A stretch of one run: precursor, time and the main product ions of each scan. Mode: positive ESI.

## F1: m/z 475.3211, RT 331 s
picco 112.052 int. 7
picco 226.184 int. 8
picco 251.048 int. 55
picco 252.045 int. 12
picco 286.183 int. 23
picco 287.183 int. 7
picco 307.111 int. 72
picco 309.114 int. 6
picco 314.211 int. 6
picco 330.216 int. 8
picco 363.170 int. 100
picco 364.177 int. 12
picco 473.220 int. 8
picco 473.353 int. 10

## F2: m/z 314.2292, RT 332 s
picco 146.058 int. 38
picco 147.067 int. 16
picco 170.124 int. 14
picco 174.063 int. 34
picco 175.062 int. 100
picco 186.057 int. 38
picco 188.069 int. 31
picco 200.068 int. 32
picco 214.085 int. 16
picco 215.089 int. 20
picco 228.096 int. 16
picco 242.119 int. 13
picco 297.206 int. 14
picco 312.198 int. 50

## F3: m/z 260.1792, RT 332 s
picco 143.078 int. 13
picco 144.063 int. 16
picco 146.059 int. 50
picco 147.066 int. 36
picco 163.049 int. 14
picco 164.052 int. 19
picco 175.067 int. 100
picco 176.069 int. 17
picco 176.967 int. 18
picco 186.062 int. 44
picco 188.065 int. 22
picco 189.084 int. 14
picco 211.199 int. 22
picco 258.155 int. 12

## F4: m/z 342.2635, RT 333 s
picco 159.064 int. 38
picco 163.066 int. 22
picco 172.078 int. 22
picco 175.060 int. 50
picco 186.056 int. 32
picco 188.071 int. 100
picco 198.089 int. 31
picco 214.081 int. 22
picco 215.089 int. 23
picco 217.197 int. 25
picco 240.136 int. 21
picco 287.258 int. 20
picco 306.195 int. 32
picco 340.257 int. 58

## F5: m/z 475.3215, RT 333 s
picco 82.065 int. 8
picco 147.116 int. 8
picco 251.047 int. 85
picco 252.050 int. 16
picco 258.104 int. 7
picco 286.188 int. 11
picco 304.189 int. 7
picco 307.110 int. 100
picco 308.120 int. 14
picco 335.658 int. 9
picco 363.172 int. 51
picco 364.173 int. 14
picco 418.965 int. 9
picco 445.720 int. 11

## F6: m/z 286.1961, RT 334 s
picco 146.060 int. 27
picco 147.068 int. 17
picco 159.075 int. 11
picco 174.057 int. 6
picco 175.064 int. 79
picco 176.078 int. 7
picco 186.057 int. 100
picco 187.061 int. 8
picco 188.069 int. 26
picco 200.075 int. 8
picco 201.076 int. 12
picco 202.081 int. 8
picco 216.103 int. 6
picco 284.333 int. 13

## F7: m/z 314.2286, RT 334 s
picco 91.009 int. 23
picco 120.048 int. 19
picco 128.049 int. 21
picco 132.047 int. 19
picco 175.062 int. 100
picco 183.004 int. 19
picco 186.058 int. 32
picco 187.061 int. 21
picco 188.070 int. 64
picco 189.076 int. 30
picco 200.104 int. 22
picco 202.088 int. 41
picco 209.093 int. 24
picco 312.193 int. 39

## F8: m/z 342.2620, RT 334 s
picco 146.065 int. 54
picco 160.076 int. 27
picco 172.087 int. 31
picco 173.088 int. 26
picco 175.064 int. 46
picco 185.088 int. 31
picco 186.054 int. 64
picco 188.075 int. 75
picco 198.094 int. 100
picco 199.090 int. 55
picco 212.118 int. 31
picco 216.175 int. 34
picco 286.180 int. 35
picco 340.232 int. 71

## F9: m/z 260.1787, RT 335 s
picco 146.062 int. 16
picco 147.070 int. 20
picco 158.155 int. 9
picco 170.058 int. 11
picco 174.051 int. 11
picco 175.064 int. 100
picco 176.061 int. 12
picco 187.079 int. 10
picco 188.073 int. 8
picco 189.063 int. 10
picco 200.113 int. 8
picco 201.088 int. 6
picco 212.118 int. 12
picco 258.193 int. 13

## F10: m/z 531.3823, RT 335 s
picco 81.070 int. 11
picco 95.086 int. 18
picco 109.105 int. 11
picco 133.102 int. 8
picco 135.118 int. 40
picco 137.135 int. 38
picco 138.137 int. 9
picco 153.129 int. 100
picco 154.131 int. 9
picco 155.142 int. 10
picco 161.134 int. 39
picco 163.149 int. 13
picco 171.140 int. 57
picco 179.145 int. 39

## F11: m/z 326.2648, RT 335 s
picco 95.073 int. 16
picco 159.069 int. 50
picco 160.079 int. 23
picco 172.075 int. 63
picco 173.053 int. 16
picco 174.054 int. 12
picco 184.075 int. 100
picco 185.086 int. 23
picco 190.031 int. 22
picco 200.104 int. 19
picco 253.111 int. 12
picco 255.123 int. 14
picco 259.088 int. 13
picco 320.673 int. 14

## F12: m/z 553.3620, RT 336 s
picco 169.048 int. 13
picco 187.063 int. 13
picco 211.133 int. 50
picco 212.139 int. 14
picco 237.147 int. 14
picco 239.162 int. 17
picco 357.190 int. 100
picco 358.194 int. 17
picco 385.223 int. 13
picco 404.393 int. 10
picco 407.276 int. 63
picco 408.298 int. 11
picco 409.297 int. 46
picco 410.300 int. 15

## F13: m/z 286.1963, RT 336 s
picco 146.065 int. 10
picco 147.072 int. 14
picco 158.059 int. 6
picco 174.058 int. 11
picco 175.063 int. 80
picco 176.072 int. 22
picco 186.057 int. 100
picco 187.059 int. 7
picco 188.076 int. 14
picco 189.084 int. 6
picco 198.091 int. 6
picco 200.071 int. 9
picco 202.083 int. 6
picco 284.337 int. 12

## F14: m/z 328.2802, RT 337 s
picco 132.098 int. 7
picco 159.069 int. 45
picco 160.074 int. 10
picco 172.073 int. 35
picco 173.081 int. 14
picco 184.079 int. 12
picco 185.086 int. 15
picco 186.099 int. 9
picco 192.028 int. 6
picco 203.019 int. 6
picco 212.118 int. 6
picco 256.173 int. 5
picco 268.164 int. 5
picco 326.249 int. 100

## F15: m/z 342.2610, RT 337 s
picco 121.100 int. 25
picco 129.076 int. 21
picco 146.060 int. 54
picco 174.063 int. 21
picco 175.066 int. 100
picco 176.065 int. 31
picco 177.078 int. 25
picco 184.075 int. 36
picco 185.071 int. 24
picco 188.072 int. 21
picco 214.094 int. 27
picco 216.101 int. 38
picco 244.147 int. 24
picco 340.239 int. 36

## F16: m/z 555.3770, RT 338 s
picco 169.049 int. 9
picco 187.054 int. 12
picco 211.134 int. 74
picco 239.163 int. 36
picco 240.160 int. 9
picco 257.184 int. 11
picco 266.154 int. 15
picco 313.093 int. 12
picco 353.141 int. 8
picco 357.193 int. 62
picco 385.220 int. 27
picco 407.272 int. 29
picco 409.295 int. 100
picco 553.338 int. 39

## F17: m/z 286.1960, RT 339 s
picco 121.100 int. 7
picco 144.087 int. 6
picco 146.061 int. 23
picco 147.067 int. 17
picco 161.078 int. 7
picco 174.054 int. 12
picco 175.064 int. 88
picco 186.058 int. 100
picco 187.062 int. 40
picco 188.069 int. 7
picco 192.073 int. 6
picco 202.086 int. 12
picco 214.093 int. 8
picco 284.333 int. 29

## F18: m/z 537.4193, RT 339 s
picco 83.086 int. 38
picco 85.101 int. 21
picco 102.096 int. 21
picco 109.103 int. 20
picco 153.128 int. 99
picco 154.133 int. 27
picco 163.148 int. 100
picco 171.140 int. 19
picco 173.139 int. 21
picco 182.165 int. 58
picco 199.170 int. 71
picco 340.320 int. 84
picco 363.177 int. 22
picco 497.282 int. 37

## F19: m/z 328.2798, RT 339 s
picco 128.050 int. 4
picco 159.074 int. 26
picco 162.059 int. 5
picco 172.079 int. 18
picco 173.078 int. 6
picco 184.078 int. 23
picco 185.083 int. 14
picco 186.094 int. 11
picco 255.266 int. 4
picco 276.135 int. 5
picco 325.954 int. 4
picco 326.250 int. 100

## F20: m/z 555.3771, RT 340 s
picco 211.128 int. 67
picco 239.165 int. 24
picco 270.182 int. 9
picco 284.199 int. 7
picco 313.098 int. 10
picco 357.192 int. 61
picco 358.196 int. 7
picco 385.223 int. 18
picco 407.275 int. 8
picco 409.293 int. 100
picco 410.298 int. 18
picco 411.218 int. 9
picco 439.232 int. 7
picco 553.338 int. 7

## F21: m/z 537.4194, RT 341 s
picco 101.062 int. 44
picco 135.111 int. 33
picco 153.126 int. 100
picco 154.136 int. 92
picco 163.151 int. 39
picco 164.149 int. 98
picco 171.140 int. 80
picco 181.165 int. 41
picco 182.163 int. 89
picco 199.172 int. 94
picco 200.177 int. 40
picco 283.258 int. 34
picco 340.328 int. 58
picco 497.282 int. 45

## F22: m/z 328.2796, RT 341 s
picco 159.069 int. 37
picco 160.069 int. 21
picco 168.085 int. 8
picco 172.079 int. 16
picco 173.088 int. 6
picco 184.078 int. 22
picco 185.087 int. 31
picco 186.093 int. 8
picco 284.199 int. 4
picco 326.250 int. 100

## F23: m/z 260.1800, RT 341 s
picco 146.052 int. 14
picco 147.070 int. 34
picco 148.123 int. 11
picco 175.066 int. 100
picco 176.069 int. 9
picco 186.079 int. 14
picco 188.073 int. 11
picco 230.151 int. 7
picco 231.148 int. 12
picco 244.172 int. 14
picco 245.176 int. 22
picco 246.182 int. 8
picco 258.125 int. 9

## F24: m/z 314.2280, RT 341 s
picco 133.067 int. 48
picco 146.070 int. 24
picco 147.063 int. 25
picco 159.073 int. 29
picco 172.075 int. 23
picco 174.058 int. 57
picco 175.063 int. 100
picco 176.067 int. 55
picco 177.077 int. 24
picco 186.061 int. 69
picco 188.074 int. 62
picco 192.063 int. 31
picco 240.140 int. 25
picco 312.201 int. 36

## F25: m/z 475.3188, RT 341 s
picco 81.070 int. 8
picco 251.047 int. 61
picco 252.054 int. 8
picco 253.263 int. 8
picco 286.190 int. 7
picco 293.122 int. 7
picco 305.171 int. 8
picco 307.110 int. 100
picco 308.104 int. 16
picco 325.117 int. 6
picco 363.179 int. 48
picco 364.178 int. 11
picco 417.285 int. 9
picco 473.359 int. 6

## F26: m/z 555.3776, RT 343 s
picco 211.130 int. 40
picco 212.140 int. 9
picco 239.166 int. 42
picco 313.092 int. 11
picco 357.191 int. 95
picco 358.194 int. 10
picco 359.190 int. 10
picco 385.218 int. 32
picco 386.230 int. 13
picco 409.292 int. 100
picco 410.299 int. 20
picco 411.208 int. 11
picco 423.208 int. 13
picco 438.219 int. 9

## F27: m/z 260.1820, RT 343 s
picco 118.067 int. 16
picco 147.070 int. 24
picco 158.058 int. 18
picco 159.074 int. 19
picco 172.075 int. 16
picco 175.065 int. 100
picco 176.074 int. 14
picco 186.094 int. 42
picco 201.079 int. 17
picco 244.165 int. 90
picco 245.180 int. 38
picco 258.148 int. 21

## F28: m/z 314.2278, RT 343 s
picco 128.049 int. 24
picco 130.069 int. 28
picco 146.064 int. 50
picco 147.069 int. 39
picco 165.976 int. 26
picco 175.063 int. 100
picco 184.074 int. 22
picco 186.058 int. 48
picco 188.074 int. 74
picco 203.054 int. 26
picco 213.075 int. 23
picco 214.081 int. 34
picco 296.331 int. 27
picco 312.188 int. 32

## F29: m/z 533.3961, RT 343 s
picco 97.099 int. 7
picco 121.106 int. 7
picco 125.099 int. 8
picco 135.120 int. 43
picco 153.128 int. 100
picco 154.130 int. 11
picco 163.147 int. 91
picco 164.152 int. 7
picco 171.138 int. 62
picco 172.140 int. 9
picco 181.159 int. 97
picco 182.162 int. 14
picco 199.169 int. 50
picco 531.387 int. 7

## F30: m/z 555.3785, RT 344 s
picco 172.074 int. 9
picco 187.058 int. 15
picco 211.132 int. 51
picco 239.163 int. 26
picco 313.100 int. 9
picco 341.137 int. 9
picco 357.192 int. 100
picco 358.195 int. 21
picco 385.220 int. 33
picco 409.297 int. 58
picco 410.301 int. 28
picco 411.207 int. 14
picco 451.244 int. 8
picco 553.340 int. 12

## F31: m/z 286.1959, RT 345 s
picco 146.059 int. 22
picco 162.056 int. 12
picco 168.076 int. 8
picco 174.053 int. 31
picco 175.065 int. 100
picco 176.066 int. 27
picco 185.078 int. 12
picco 186.055 int. 94
picco 188.071 int. 60
picco 189.075 int. 9
picco 200.073 int. 11
picco 202.087 int. 9
picco 270.188 int. 9
picco 284.332 int. 12

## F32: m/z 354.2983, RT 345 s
picco 144.048 int. 9
picco 159.070 int. 18
picco 172.077 int. 100
picco 173.083 int. 10
picco 175.065 int. 9
picco 183.064 int. 17
picco 184.083 int. 9
picco 186.086 int. 11
picco 212.108 int. 9
picco 228.144 int. 9
picco 280.172 int. 11
picco 282.214 int. 11
picco 337.131 int. 12
picco 352.257 int. 20

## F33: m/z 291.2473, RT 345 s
picco 85.066 int. 9
picco 147.065 int. 10
picco 148.069 int. 7
picco 161.045 int. 7
picco 175.062 int. 39
picco 176.067 int. 21
picco 179.109 int. 14
picco 180.109 int. 7
picco 184.074 int. 9
picco 188.067 int. 9
picco 212.108 int. 7
picco 229.136 int. 9
picco 288.198 int. 100
picco 289.200 int. 63

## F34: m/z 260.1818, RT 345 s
picco 130.069 int. 14
picco 146.067 int. 16
picco 147.062 int. 19
picco 159.070 int. 29
picco 162.058 int. 14
picco 174.171 int. 14
picco 175.062 int. 100
picco 182.116 int. 19
picco 186.060 int. 29
picco 188.069 int. 33
picco 242.178 int. 13
picco 244.170 int. 32
picco 245.173 int. 27
picco 258.148 int. 23

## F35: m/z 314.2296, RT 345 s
picco 146.062 int. 37
picco 147.070 int. 54
picco 158.058 int. 28
picco 159.070 int. 52
picco 174.050 int. 38
picco 175.061 int. 100
picco 186.056 int. 64
picco 188.076 int. 66
picco 189.077 int. 35
picco 200.077 int. 28
picco 230.112 int. 31
picco 272.197 int. 19
picco 289.022 int. 19
picco 312.202 int. 37

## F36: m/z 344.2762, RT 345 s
picco 158.083 int. 15
picco 159.067 int. 51
picco 160.068 int. 18
picco 172.076 int. 51
picco 175.068 int. 18
picco 184.074 int. 24
picco 186.089 int. 21
picco 188.070 int. 15
picco 198.090 int. 51
picco 213.121 int. 15
picco 214.127 int. 16
picco 240.235 int. 27
picco 327.165 int. 18
picco 342.242 int. 100

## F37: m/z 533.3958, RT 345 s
picco 83.088 int. 13
picco 97.104 int. 16
picco 107.089 int. 18
picco 111.111 int. 8
picco 125.100 int. 7
picco 135.116 int. 21
picco 143.104 int. 6
picco 153.128 int. 100
picco 163.149 int. 96
picco 171.137 int. 56
picco 181.159 int. 75
picco 182.160 int. 20
picco 199.171 int. 55
picco 200.175 int. 12

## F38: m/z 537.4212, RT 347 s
picco 95.085 int. 34
picco 135.120 int. 47
picco 136.119 int. 51
picco 153.129 int. 100
picco 154.133 int. 43
picco 163.148 int. 54
picco 164.154 int. 66
picco 171.143 int. 49
picco 181.159 int. 59
picco 182.166 int. 50
picco 199.170 int. 29
picco 200.183 int. 21
picco 340.324 int. 50
picco 497.284 int. 27

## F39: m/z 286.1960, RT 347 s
picco 146.061 int. 10
picco 147.069 int. 17
picco 161.046 int. 9
picco 174.056 int. 14
picco 175.066 int. 97
picco 176.068 int. 17
picco 184.074 int. 9
picco 186.056 int. 100
picco 187.062 int. 12
picco 188.073 int. 38
picco 189.084 int. 11
picco 200.079 int. 8
picco 202.096 int. 8
picco 284.334 int. 11

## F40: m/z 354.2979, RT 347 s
picco 142.066 int. 14
picco 159.068 int. 43
picco 160.065 int. 15
picco 172.077 int. 100
picco 173.082 int. 18
picco 184.074 int. 10
picco 186.090 int. 31
picco 198.090 int. 23
picco 200.122 int. 10
picco 212.108 int. 10
picco 277.300 int. 9
picco 298.240 int. 12
picco 312.248 int. 9
picco 352.273 int. 37

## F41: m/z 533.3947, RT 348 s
picco 83.086 int. 9
picco 93.071 int. 8
picco 111.112 int. 4
picco 135.118 int. 23
picco 153.129 int. 100
picco 154.132 int. 9
picco 163.150 int. 72
picco 164.151 int. 10
picco 171.140 int. 51
picco 172.143 int. 9
picco 181.159 int. 81
picco 182.166 int. 8
picco 199.171 int. 42
picco 200.173 int. 6

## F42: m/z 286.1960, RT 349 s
picco 146.063 int. 14
picco 147.065 int. 17
picco 159.064 int. 8
picco 169.061 int. 7
picco 174.057 int. 13
picco 175.064 int. 85
picco 184.072 int. 15
picco 186.056 int. 100
picco 187.061 int. 12
picco 188.072 int. 48
picco 189.045 int. 7
picco 200.076 int. 7
picco 202.096 int. 7
picco 230.112 int. 7

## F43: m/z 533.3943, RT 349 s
picco 83.085 int. 10
picco 95.085 int. 6
picco 97.065 int. 6
picco 97.099 int. 7
picco 107.087 int. 9
picco 111.115 int. 10
picco 121.099 int. 6
picco 135.117 int. 29
picco 153.128 int. 100
picco 163.149 int. 81
picco 171.139 int. 24
picco 181.159 int. 68
picco 182.164 int. 8
picco 199.170 int. 45

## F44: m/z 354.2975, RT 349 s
picco 144.048 int. 12
picco 145.060 int. 16
picco 146.058 int. 14
picco 159.074 int. 12
picco 164.992 int. 12
picco 168.085 int. 11
picco 172.077 int. 100
picco 186.087 int. 17
picco 198.206 int. 13
picco 199.105 int. 16
picco 200.104 int. 18
picco 228.163 int. 14
picco 270.182 int. 12
picco 352.270 int. 24

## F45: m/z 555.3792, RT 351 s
picco 147.069 int. 10
picco 169.045 int. 19
picco 187.054 int. 12
picco 199.095 int. 10
picco 211.134 int. 85
picco 212.136 int. 12
picco 239.166 int. 11
picco 258.155 int. 11
picco 286.179 int. 17
picco 357.191 int. 62
picco 358.200 int. 11
picco 385.220 int. 20
picco 409.294 int. 100
picco 553.343 int. 12

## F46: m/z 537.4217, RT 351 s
picco 99.085 int. 46
picco 128.107 int. 45
picco 136.120 int. 45
picco 154.133 int. 100
picco 171.142 int. 61
picco 173.138 int. 49
picco 181.159 int. 68
picco 182.168 int. 62
picco 199.172 int. 46
picco 283.262 int. 62
picco 340.324 int. 61
picco 437.749 int. 67
picco 497.280 int. 89
picco 498.283 int. 53

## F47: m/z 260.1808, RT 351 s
picco 131.074 int. 38
picco 147.067 int. 48
picco 159.072 int. 52
picco 162.058 int. 38
picco 168.176 int. 34
picco 175.059 int. 100
picco 176.060 int. 25
picco 184.074 int. 18
picco 186.051 int. 36
picco 187.055 int. 18
picco 188.082 int. 21
picco 231.235 int. 26
picco 244.166 int. 25
picco 258.144 int. 41

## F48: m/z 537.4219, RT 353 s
picco 97.072 int. 39
picco 102.089 int. 43
picco 164.150 int. 43
picco 167.054 int. 37
picco 171.140 int. 37
picco 182.151 int. 46
picco 212.109 int. 47
picco 245.133 int. 37
picco 283.271 int. 46
picco 288.199 int. 35
picco 340.323 int. 100
picco 369.198 int. 34
picco 497.276 int. 52
picco 498.279 int. 51

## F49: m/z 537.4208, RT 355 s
picco 81.070 int. 28
picco 123.121 int. 28
picco 153.130 int. 30
picco 182.168 int. 34
picco 203.027 int. 44
picco 283.278 int. 38
picco 288.210 int. 29
picco 308.106 int. 37
picco 332.223 int. 44
picco 337.097 int. 30
picco 340.318 int. 100
picco 357.321 int. 35
picco 362.241 int. 28
picco 497.278 int. 33

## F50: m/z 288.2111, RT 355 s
picco 104.057 int. 8
picco 133.055 int. 10
picco 146.059 int. 16
picco 157.051 int. 7
picco 159.065 int. 14
picco 175.064 int. 97
picco 176.072 int. 12
picco 186.056 int. 54
picco 187.060 int. 7
picco 188.071 int. 26
picco 198.090 int. 6
picco 202.086 int. 9
picco 203.082 int. 9
picco 286.182 int. 100

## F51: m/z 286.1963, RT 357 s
picco 119.067 int. 8
picco 147.069 int. 39
picco 172.075 int. 14
picco 174.056 int. 19
picco 175.063 int. 100
picco 176.067 int. 17
picco 184.075 int. 12
picco 186.056 int. 80
picco 188.074 int. 33
picco 189.076 int. 8
picco 200.072 int. 9
picco 201.079 int. 8
picco 202.095 int. 13
picco 269.177 int. 8

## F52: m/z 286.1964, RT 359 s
picco 119.074 int. 9
picco 133.052 int. 5
picco 147.067 int. 9
picco 153.098 int. 5
picco 159.076 int. 7
picco 174.053 int. 14
picco 175.064 int. 98
picco 176.070 int. 17
picco 184.074 int. 6
picco 186.056 int. 100
picco 187.065 int. 9
picco 188.071 int. 33
picco 189.079 int. 8
picco 200.064 int. 9

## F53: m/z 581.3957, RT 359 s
picco 169.049 int. 37
picco 179.067 int. 29
picco 187.070 int. 28
picco 237.146 int. 27
picco 239.162 int. 70
picco 244.176 int. 26
picco 265.176 int. 27
picco 286.183 int. 26
picco 312.196 int. 22
picco 324.220 int. 25
picco 337.201 int. 22
picco 357.185 int. 38
picco 385.218 int. 31
picco 435.304 int. 100

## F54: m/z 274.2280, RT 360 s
picco 98.996 int. 18
picco 149.102 int. 17
picco 159.072 int. 18
picco 160.076 int. 22
picco 172.075 int. 19
picco 174.053 int. 17
picco 175.069 int. 19
picco 188.065 int. 13
picco 233.129 int. 18
picco 244.176 int. 20
picco 258.184 int. 100
picco 259.188 int. 32
picco 260.205 int. 26
picco 272.199 int. 59

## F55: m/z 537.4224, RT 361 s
picco 123.135 int. 30
picco 136.061 int. 61
picco 207.061 int. 37
picco 273.028 int. 36
picco 283.269 int. 100
picco 296.119 int. 36
picco 318.155 int. 33
picco 340.330 int. 57
picco 434.223 int. 37
picco 476.317 int. 39
picco 481.729 int. 59
picco 502.370 int. 33
picco 503.428 int. 37
picco 517.758 int. 43

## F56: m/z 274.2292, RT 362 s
picco 146.059 int. 55
picco 158.066 int. 14
picco 159.070 int. 20
picco 174.087 int. 18
picco 175.059 int. 36
picco 176.065 int. 14
picco 188.070 int. 22
picco 233.139 int. 23
picco 238.089 int. 21
picco 244.163 int. 16
picco 258.182 int. 100
picco 259.197 int. 61
picco 261.195 int. 16
picco 272.200 int. 69

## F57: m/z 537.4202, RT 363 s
picco 87.028 int. 22
picco 91.058 int. 32
picco 141.126 int. 27
picco 181.163 int. 27
picco 213.158 int. 26
picco 283.260 int. 48
picco 284.274 int. 29
picco 340.314 int. 100
picco 366.341 int. 26
picco 369.200 int. 26
picco 373.278 int. 25
picco 424.345 int. 21
picco 506.938 int. 32
picco 524.393 int. 35

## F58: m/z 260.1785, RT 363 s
picco 147.062 int. 11
picco 148.074 int. 10
picco 175.064 int. 100
picco 176.069 int. 9
picco 188.070 int. 23
picco 202.084 int. 14
picco 230.160 int. 12
picco 258.141 int. 19

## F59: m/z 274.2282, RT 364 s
picco 158.058 int. 19
picco 159.064 int. 39
picco 162.074 int. 14
picco 164.068 int. 15
picco 172.066 int. 15
picco 173.058 int. 16
picco 175.065 int. 45
picco 188.072 int. 24
picco 244.167 int. 23
picco 246.822 int. 15
picco 258.186 int. 100
picco 259.195 int. 65
picco 260.199 int. 19
picco 272.198 int. 75

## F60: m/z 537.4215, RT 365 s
picco 89.002 int. 43
picco 159.070 int. 37
picco 202.093 int. 41
picco 262.185 int. 35
picco 270.182 int. 47
picco 283.267 int. 38
picco 340.320 int. 47
picco 369.201 int. 100
picco 401.283 int. 35
picco 491.388 int. 47
picco 497.298 int. 34
picco 534.448 int. 31

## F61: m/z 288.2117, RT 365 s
picco 147.066 int. 9
picco 158.061 int. 7
picco 159.070 int. 9
picco 175.064 int. 65
picco 176.072 int. 8
picco 186.056 int. 53
picco 187.061 int. 10
picco 188.070 int. 16
picco 198.094 int. 6
picco 200.070 int. 11
picco 201.074 int. 13
picco 202.086 int. 11
picco 256.152 int. 5
picco 286.184 int. 100

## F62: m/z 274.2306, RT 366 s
picco 84.087 int. 16
picco 135.096 int. 12
picco 146.059 int. 17
picco 159.067 int. 37
picco 170.124 int. 15
picco 186.068 int. 12
picco 216.138 int. 15
picco 244.174 int. 39
picco 245.113 int. 12
picco 249.136 int. 13
picco 258.188 int. 100
picco 259.190 int. 58
picco 260.202 int. 12
picco 272.198 int. 25

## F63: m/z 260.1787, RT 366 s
picco 117.059 int. 8
picco 146.061 int. 30
picco 147.070 int. 13
picco 158.059 int. 15
picco 162.050 int. 10
picco 175.065 int. 100
picco 176.069 int. 12
picco 186.083 int. 12
picco 188.070 int. 23
picco 189.071 int. 14
picco 231.129 int. 18

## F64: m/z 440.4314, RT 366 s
picco 102.093 int. 8
picco 191.057 int. 5
picco 211.144 int. 6
picco 239.241 int. 6
picco 276.155 int. 5
picco 283.115 int. 6
picco 283.262 int. 45
picco 284.263 int. 12
picco 294.192 int. 7
picco 300.298 int. 8
picco 307.010 int. 5
picco 340.320 int. 100
picco 341.326 int. 15
picco 342.320 int. 6

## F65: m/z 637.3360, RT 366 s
picco 147.117 int. 11
picco 163.025 int. 10
picco 197.122 int. 9
picco 239.048 int. 12
picco 270.228 int. 12
picco 331.127 int. 10
picco 337.023 int. 42
picco 377.316 int. 9
picco 393.086 int. 42
picco 469.097 int. 14
picco 525.188 int. 22
picco 577.289 int. 10
picco 581.244 int. 100
picco 582.242 int. 34

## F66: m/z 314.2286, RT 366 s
picco 126.016 int. 20
picco 146.057 int. 25
picco 147.062 int. 21
picco 159.070 int. 30
picco 170.090 int. 21
picco 175.064 int. 100
picco 176.069 int. 22
picco 184.074 int. 33
picco 185.079 int. 19
picco 188.013 int. 31
picco 188.074 int. 24
picco 197.086 int. 22
picco 312.195 int. 36
picco 312.358 int. 20

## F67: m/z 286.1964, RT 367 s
picco 147.062 int. 12
picco 159.070 int. 13
picco 167.070 int. 10
picco 174.063 int. 13
picco 175.065 int. 71
picco 176.072 int. 15
picco 184.079 int. 23
picco 186.054 int. 100
picco 187.061 int. 31
picco 188.073 int. 46
picco 189.071 int. 12
picco 200.073 int. 17
picco 202.078 int. 12
picco 284.327 int. 22

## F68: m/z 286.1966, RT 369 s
picco 146.064 int. 17
picco 158.062 int. 6
picco 160.071 int. 5
picco 162.059 int. 9
picco 174.057 int. 11
picco 175.063 int. 100
picco 184.072 int. 6
picco 186.057 int. 91
picco 187.061 int. 10
picco 188.072 int. 21
picco 201.084 int. 7
picco 202.083 int. 5
picco 269.177 int. 5
picco 284.318 int. 5

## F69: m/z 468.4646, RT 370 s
picco 84.081 int. 11
picco 85.066 int. 8
picco 88.078 int. 8
picco 102.096 int. 13
picco 120.057 int. 8
picco 280.205 int. 8
picco 310.224 int. 9
picco 311.296 int. 63
picco 312.303 int. 8
picco 328.314 int. 11
picco 368.356 int. 100
picco 369.344 int. 25
picco 370.361 int. 12
picco 412.374 int. 13

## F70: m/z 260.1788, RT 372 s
picco 104.050 int. 20
picco 116.047 int. 14
picco 133.052 int. 20
picco 146.060 int. 23
picco 163.058 int. 14
picco 175.062 int. 100
picco 176.070 int. 44
picco 184.075 int. 21
picco 186.059 int. 32
picco 187.061 int. 22
picco 200.077 int. 14
picco 258.155 int. 33

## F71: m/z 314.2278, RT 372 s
picco 107.029 int. 24
picco 144.041 int. 23
picco 158.059 int. 27
picco 159.078 int. 25
picco 174.054 int. 46
picco 175.063 int. 100
picco 176.069 int. 51
picco 184.066 int. 28
picco 187.061 int. 32
picco 188.066 int. 61
picco 190.072 int. 30
picco 213.969 int. 29
picco 275.171 int. 29
picco 312.358 int. 60

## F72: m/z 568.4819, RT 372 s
picco 123.114 int. 11
picco 146.106 int. 11
picco 160.076 int. 11
picco 286.173 int. 11
picco 311.296 int. 68
picco 312.294 int. 15
picco 313.094 int. 13
picco 318.735 int. 11
picco 348.128 int. 11
picco 368.352 int. 100
picco 369.353 int. 12
picco 397.195 int. 11
picco 411.201 int. 14
picco 485.374 int. 13

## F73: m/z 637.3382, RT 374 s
picco 147.118 int. 21
picco 151.015 int. 7
picco 169.078 int. 6
picco 239.050 int. 6
picco 283.116 int. 6
picco 337.025 int. 76
picco 393.085 int. 33
picco 394.087 int. 4
picco 469.119 int. 7
picco 525.186 int. 29
picco 526.182 int. 11
picco 581.246 int. 100
picco 582.253 int. 22
picco 583.248 int. 11

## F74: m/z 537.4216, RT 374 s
picco 85.101 int. 59
picco 194.082 int. 51
picco 268.174 int. 38
picco 278.182 int. 66
picco 283.269 int. 25
picco 340.321 int. 100
picco 396.370 int. 40

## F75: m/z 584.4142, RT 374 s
picco 125.109 int. 59
picco 160.068 int. 64
picco 165.164 int. 55
picco 240.159 int. 59
picco 286.179 int. 100
picco 314.211 int. 52
picco 319.259 int. 57
picco 346.203 int. 53
picco 377.205 int. 50
picco 384.194 int. 53
picco 437.316 int. 86
picco 439.325 int. 67
picco 488.341 int. 52
picco 526.249 int. 64

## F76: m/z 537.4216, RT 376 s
picco 99.085 int. 18
picco 123.121 int. 24
picco 131.067 int. 37
picco 259.170 int. 30
picco 277.183 int. 24
picco 279.193 int. 33
picco 283.261 int. 20
picco 340.320 int. 100
picco 369.201 int. 39
picco 372.196 int. 28
picco 479.271 int. 29
picco 520.315 int. 21
picco 530.424 int. 44
picco 535.413 int. 26

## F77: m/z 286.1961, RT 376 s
picco 146.063 int. 17
picco 147.070 int. 16
picco 174.056 int. 18
picco 175.066 int. 37
picco 176.064 int. 12
picco 186.056 int. 100
picco 187.059 int. 12
picco 188.071 int. 33
picco 198.095 int. 11
picco 202.091 int. 11
picco 232.179 int. 12
picco 258.196 int. 14
picco 272.201 int. 48
picco 273.212 int. 23

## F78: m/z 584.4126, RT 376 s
picco 144.079 int. 33
picco 163.107 int. 32
picco 177.108 int. 33
picco 239.165 int. 85
picco 264.046 int. 30
picco 287.194 int. 28
picco 314.211 int. 29
picco 330.135 int. 39
picco 385.224 int. 100
picco 386.227 int. 41
picco 437.332 int. 96
picco 441.238 int. 32
picco 567.302 int. 30
picco 581.359 int. 41

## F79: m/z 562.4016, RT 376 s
picco 67.055 int. 20
picco 80.057 int. 19
picco 85.105 int. 19
picco 107.085 int. 17
picco 111.081 int. 19
picco 133.089 int. 22
picco 154.133 int. 16
picco 163.145 int. 21
picco 181.160 int. 100
picco 191.181 int. 25
picco 199.174 int. 42
picco 209.195 int. 26
picco 230.161 int. 16
picco 368.810 int. 16

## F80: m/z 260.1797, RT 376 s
picco 130.062 int. 40
picco 146.079 int. 16
picco 147.073 int. 13
picco 162.050 int. 48
picco 172.080 int. 29
picco 175.068 int. 100
picco 176.073 int. 58
picco 186.058 int. 23
picco 188.071 int. 19
picco 201.116 int. 26
picco 245.163 int. 29
picco 258.163 int. 15

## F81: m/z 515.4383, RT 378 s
picco 85.101 int. 19
picco 89.005 int. 18
picco 115.022 int. 29
picco 133.081 int. 9
picco 143.016 int. 100
picco 144.021 int. 9
picco 161.023 int. 18
picco 257.249 int. 14
picco 260.166 int. 10
picco 273.186 int. 10
picco 298.306 int. 9
picco 312.135 int. 14
picco 333.199 int. 9
picco 513.114 int. 10

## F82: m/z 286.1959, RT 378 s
picco 132.047 int. 9
picco 146.057 int. 9
picco 147.074 int. 20
picco 175.067 int. 73
picco 176.065 int. 16
picco 186.058 int. 100
picco 187.060 int. 22
picco 188.069 int. 32
picco 189.080 int. 17
picco 202.089 int. 16
picco 245.166 int. 8
picco 270.149 int. 11
picco 272.203 int. 47
picco 273.212 int. 42

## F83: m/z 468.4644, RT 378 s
picco 85.062 int. 8
picco 147.062 int. 7
picco 166.157 int. 6
picco 167.144 int. 6
picco 268.153 int. 6
picco 311.296 int. 49
picco 312.298 int. 23
picco 326.301 int. 8
picco 328.324 int. 34
picco 368.356 int. 100
picco 369.362 int. 30
picco 395.380 int. 7
picco 427.265 int. 6
picco 465.185 int. 6

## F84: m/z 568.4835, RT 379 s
picco 102.094 int. 13
picco 123.118 int. 10
picco 196.072 int. 6
picco 215.117 int. 7
picco 286.174 int. 9
picco 295.067 int. 6
picco 297.756 int. 8
picco 311.297 int. 25
picco 312.306 int. 7
picco 368.353 int. 100
picco 369.353 int. 20
picco 465.253 int. 6
picco 551.384 int. 8
picco 553.901 int. 11

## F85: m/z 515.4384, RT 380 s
picco 73.027 int. 5
picco 85.100 int. 6
picco 89.005 int. 26
picco 90.008 int. 11
picco 91.001 int. 9
picco 105.006 int. 9
picco 115.022 int. 10
picco 143.018 int. 100
picco 161.025 int. 7
picco 187.165 int. 6
picco 239.233 int. 11
picco 257.245 int. 35
picco 289.173 int. 6
picco 311.280 int. 5

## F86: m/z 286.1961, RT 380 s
picco 146.059 int. 47
picco 175.063 int. 70
picco 184.072 int. 7
picco 186.055 int. 100
picco 187.055 int. 11
picco 188.070 int. 24
picco 189.076 int. 9
picco 200.076 int. 19
picco 202.090 int. 13
picco 216.128 int. 7
picco 245.168 int. 13
picco 258.181 int. 18
picco 272.201 int. 33
picco 273.208 int. 38

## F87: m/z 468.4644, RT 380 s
picco 102.093 int. 12
picco 184.169 int. 7
picco 213.149 int. 8
picco 275.107 int. 6
picco 311.293 int. 71
picco 312.296 int. 21
picco 314.301 int. 5
picco 328.309 int. 43
picco 329.324 int. 5
picco 368.351 int. 100
picco 369.351 int. 29
picco 370.361 int. 6
picco 427.304 int. 7
picco 465.294 int. 7

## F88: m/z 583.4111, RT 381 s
picco 144.086 int. 31
picco 169.050 int. 35
picco 173.088 int. 30
picco 239.168 int. 86
picco 286.168 int. 35
picco 288.191 int. 25
picco 357.191 int. 32
picco 385.222 int. 85
picco 386.224 int. 38
picco 413.254 int. 54
picco 419.317 int. 27
picco 437.321 int. 100
picco 438.334 int. 26
picco 439.324 int. 31

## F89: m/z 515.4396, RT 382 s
picco 75.029 int. 7
picco 81.075 int. 6
picco 89.006 int. 20
picco 115.022 int. 15
picco 123.114 int. 7
picco 133.032 int. 13
picco 143.017 int. 100
picco 145.014 int. 7
picco 161.027 int. 12
picco 239.242 int. 15
picco 240.242 int. 8
picco 257.250 int. 61
picco 258.250 int. 8
picco 275.256 int. 21

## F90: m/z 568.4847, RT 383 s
picco 102.092 int. 25
picco 121.107 int. 6
picco 123.119 int. 17
picco 146.052 int. 6
picco 206.035 int. 6
picco 241.146 int. 6
picco 286.183 int. 7
picco 294.065 int. 17
picco 311.297 int. 74
picco 312.297 int. 19
picco 357.236 int. 6
picco 368.352 int. 100
picco 369.357 int. 35
picco 394.368 int. 7

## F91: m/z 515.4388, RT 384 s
picco 89.007 int. 51
picco 96.088 int. 5
picco 115.023 int. 8
picco 143.018 int. 100
picco 161.030 int. 10
picco 162.026 int. 4
picco 239.232 int. 14
picco 257.248 int. 40
picco 258.255 int. 11
picco 273.028 int. 5
picco 301.220 int. 4
picco 311.303 int. 5

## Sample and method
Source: Pseudomonas aeruginosa
Instrument: microTOF LC
Study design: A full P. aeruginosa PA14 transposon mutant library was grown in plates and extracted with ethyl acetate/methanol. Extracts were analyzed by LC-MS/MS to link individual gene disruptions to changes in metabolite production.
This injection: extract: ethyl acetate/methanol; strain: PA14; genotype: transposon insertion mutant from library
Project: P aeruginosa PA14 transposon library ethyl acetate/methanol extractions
